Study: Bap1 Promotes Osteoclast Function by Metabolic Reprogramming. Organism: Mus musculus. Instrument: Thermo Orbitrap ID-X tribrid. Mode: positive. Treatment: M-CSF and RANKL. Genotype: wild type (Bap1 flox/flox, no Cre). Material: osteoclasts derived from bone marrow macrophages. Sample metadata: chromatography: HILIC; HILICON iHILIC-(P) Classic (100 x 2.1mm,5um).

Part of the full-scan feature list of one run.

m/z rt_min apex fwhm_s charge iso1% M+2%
187.108 1.82 4.9e4 28 - - -
84.044 1.82 3.6e4 17 - - -
233.915 1.82 3.3e4 35 - - -
630.853 1.82 3.2e4 26 - - -
235.913 1.82 3.0e4 33 - - -
107.060 1.82 2.2e4 47 - - -
527.282 1.82 1.7e4 22 - - -
162.076 1.85 1.2e5 17 - - -
160.133 1.85 7.1e4 12 - - -
104.107 1.85 5.6e4 22 - - -
371.127 1.85 4.5e4 22 1 22 -
336.155 1.87 1.6e5 19 - - -
126.022 1.87 1.3e5 12 - - -
309.127 1.87 7.3e4 37 1 16 -
329.182 1.87 7.0e4 16 - - -
358.106 1.87 4.7e4 10 - - -
487.251 1.87 3.8e4 31 - - -
127.073 1.87 3.1e4 40 - - -
412.210 1.87 2.8e4 19 - - -
531.277 1.87 2.7e4 16 - - -
152.082 1.87 2.3e4 26 - - -
517.262 1.87 2.2e4 15 - - -
188.070 1.87 2.2e4 16 - - -
291.101 1.87 2.1e4 14 - - -
250.093 1.87 2.1e4 9 - - -
255.074 1.87 2.1e4 21 - - -
422.203 1.87 1.9e4 21 - - -
401.185 1.87 1.8e4 10 - - -
772.583 1.87 1.7e4 12 - - -
185.092 1.87 1.6e4 47 - - -
190.053 1.87 1.2e4 10 - - -
248.170 1.87 1.1e4 21 - - -
662.315 1.90 1.4e5 15 1 31 -
97.076 1.90 1.1e5 14 - - -
341.080 1.90 8.6e4 12 - - -
324.053 1.90 5.6e4 12 - - -
288.290 1.90 5.6e4 12 - - -
437.203 1.90 5.4e4 14 - - -
335.120 1.90 4.9e4 14 - - -
262.140 1.90 3.3e4 29 - - -
803.450 1.90 3.1e4 19 1 56 -
228.196 1.90 2.9e4 51 - - -
404.214 1.90 2.7e4 33 - - -
114.055 1.90 2.6e4 24 - - -
360.213 1.90 2.6e4 17 - - -
631.355 1.90 2.5e4 14 - - -
329.008 1.90 2.5e4 14 - - -
445.241 1.90 2.3e4 21 - - -
195.088 1.90 2.3e4 19 - - -
290.135 1.90 2.3e4 19 - - -
160.097 1.90 2.3e4 15 - - -
389.203 1.90 2.3e4 15 - - -
639.868 1.90 2.2e4 14 - - -
140.082 1.90 1.7e4 19 - - -
149.082 1.90 1.7e4 12 - - -
227.103 1.90 1.5e4 10 - - -
345.087 1.90 1.5e4 19 - - -
516.278 1.90 1.3e4 10 - - -
408.189 1.90 1.2e4 14 - - -
183.043 1.90 1.2e4 12 - - -
206.102 1.93 2.7e4 14 - - -
168.077 1.93 2.3e4 36 - - -
218.114 1.93 2.3e4 14 - - -
173.039 1.93 2.0e4 10 - - -
156.013 1.93 1.9e4 10 - - -
346.035 1.93 1.9e4 9 - - -
127.050 1.93 1.8e4 26 - - -
497.236 1.93 1.6e4 19 - - -
130.109 1.93 1.6e4 26 - - -
925.509 1.93 1.6e4 7 - - -
169.097 1.93 1.5e4 14 - - -
166.086 1.93 1.4e4 31 - - -
269.124 1.96 8.2e4 19 1 17 -
260.186 1.96 7.3e4 15 - - -
186.087 1.96 6.4e4 15 - - -
337.151 1.96 4.3e4 19 - - -
166.053 1.96 4.1e4 19 - - -
211.071 1.96 3.8e4 12 - - -
331.161 1.96 3.1e4 19 - - -
127.039 1.96 2.8e4 16 - - -
159.076 1.96 2.7e4 15 - - -
460.240 1.96 2.7e4 19 - - -
336.202 1.96 2.6e4 36 - - -
600.264 1.96 2.2e4 26 - - -
434.224 1.96 2.2e4 14 - - -
201.087 1.96 2.1e4 22 - - -
138.022 1.96 2.1e4 16 - - -
213.087 1.96 2.0e4 19 - - -
101.060 1.96 1.8e4 40 - - -
562.308 1.96 1.8e4 35 - - -
488.272 1.96 1.7e4 16 - - -
356.193 1.96 1.6e4 24 - - -
376.233 1.96 1.5e4 26 - - -
153.066 1.96 1.4e4 16 - - -
383.204 1.96 1.4e4 14 - - -
472.240 1.96 1.4e4 21 - - -
139.112 1.96 1.4e4 16 - - -
359.104 1.96 1.2e4 25 - - -
546.288 1.96 1.0e4 17 - - -
356.116 1.96 9.4e3 14 - - -
298.347 1.99 1.8e5 12 1 24 -
123.055 1.99 1.6e5 12 - - -
141.066 1.99 1.1e5 14 - - -
123.080 1.99 1.0e5 119 - - -
303.071 1.99 8.7e4 17 - - -
374.203 1.99 6.5e4 21 - - -
134.081 1.99 6.4e4 12 - - -
598.320 1.99 6.3e4 17 1 26 -
602.315 1.99 5.2e4 19 - - -
674.404 1.99 4.7e4 14 2 65 -
400.157 1.99 4.4e4 19 - - -
175.999 1.99 3.7e4 19 - - -
97.065 1.99 3.2e4 52 - - -
387.904 1.99 2.5e4 14 - - -
514.233 1.99 2.4e4 21 - - -
255.145 1.99 2.3e4 9 - - -
730.167 1.99 2.1e4 17 - - -
355.122 1.99 2.1e4 28 - - -
450.199 1.99 2.1e4 12 - - -
457.241 1.99 2.0e4 28 - - -
341.172 1.99 2.0e4 14 - - -
459.256 1.99 2.0e4 35 - - -
363.187 1.99 1.8e4 28 - - -
193.108 1.99 1.8e4 38 - - -
219.097 1.99 1.7e4 14 - - -
129.066 1.99 1.6e4 25 - - -
364.154 1.99 1.6e4 30 - - -
194.118 1.99 1.6e4 12 - - -
142.061 1.99 1.5e4 38 - - -
383.218 1.99 1.4e4 31 - - -
112.076 1.99 1.3e4 19 - - -
318.185 1.99 1.3e4 24 - - -
591.278 1.99 1.3e4 12 - - -
427.230 1.99 1.2e4 10 - - -
157.097 1.99 1.0e4 19 - - -
98.072 2.02 1.8e5 7 - - -
581.353 2.02 1.4e5 21 2 70 -
148.060 2.02 4.9e4 16 - - -
561.267 2.02 4.3e4 24 1 34 -
85.076 2.02 4.2e4 12 - - -
133.063 2.02 3.9e4 51 - - -
312.363 2.02 2.4e4 10 - - -
417.180 2.02 2.0e4 28 - - -
181.122 2.02 1.7e4 33 - - -
369.213 2.02 1.6e4 37 - - -
548.246 2.02 1.2e4 14 - - -
236.059 2.02 9.4e3 7 - - -
151.098 2.05 5.8e4 9 - - -
194.085 2.05 5.1e4 29 - - -
325.122 2.05 2.4e4 47 - - -
260.124 2.05 2.3e4 16 - - -
296.089 2.05 2.0e4 28 - - -
352.124 2.05 1.7e4 21 - - -
338.342 2.05 1.6e4 10 - - -
322.143 2.05 1.5e4 19 - - -
125.090 2.05 1.5e4 25 - - -
215.128 2.05 1.3e4 31 - - -
188.128 2.05 1.2e4 18 - - -
186.112 2.05 9.0e3 10 - - -
194.048 2.08 4.7e4 19 - - -
302.171 2.08 3.5e4 19 - - -
113.071 2.08 3.2e4 33 - - -
442.230 2.08 2.7e4 35 - - -
471.256 2.08 2.6e4 38 - - -
386.203 2.08 2.2e4 21 - - -
88.076 2.08 2.0e4 19 - - -
197.981 2.08 1.7e4 14 - - -
183.102 2.08 1.6e4 21 - - -
149.071 2.08 1.2e4 25 - - -
325.201 2.08 1.1e4 16 - - -
371.193 2.11 3.0e4 25 - - -
304.212 2.11 1.7e4 25 - - -
253.106 2.11 1.7e4 11 - - -
326.182 2.11 1.6e4 21 - - -
178.123 2.11 9.9e3 19 - - -
270.315 2.13 1.3e5 11 1 20 -
345.177 2.13 8.0e4 26 1 17 -
284.331 2.13 4.9e4 12 - - -
272.186 2.13 3.9e4 16 - - -
110.060 2.13 2.4e4 25 - - -
129.102 2.13 2.4e4 21 - - -
137.096 2.13 2.3e4 45 - - -
87.092 2.13 1.4e4 11 - - -
486.256 2.13 1.3e4 19 - - -
543.277 2.13 1.2e4 17 - - -
271.154 2.13 1.1e4 16 - - -
171.102 2.13 1.1e4 14 - - -
125.060 2.13 8.4e3 14 - - -
315.166 2.16 7.0e4 32 - - -
95.060 2.16 4.5e4 54 - - -
224.175 2.16 3.7e4 19 - - -
263.106 2.16 3.7e4 35 - - -
130.050 2.16 3.7e4 28 - - -
452.250 2.16 2.4e4 28 - - -
112.051 2.16 2.2e4 35 - - -
542.293 2.16 1.8e4 26 - - -
141.091 2.16 1.7e4 33 - - -
302.196 2.16 1.6e4 19 - - -
284.160 2.16 1.5e4 18 - - -
554.293 2.16 1.1e4 11 - - -
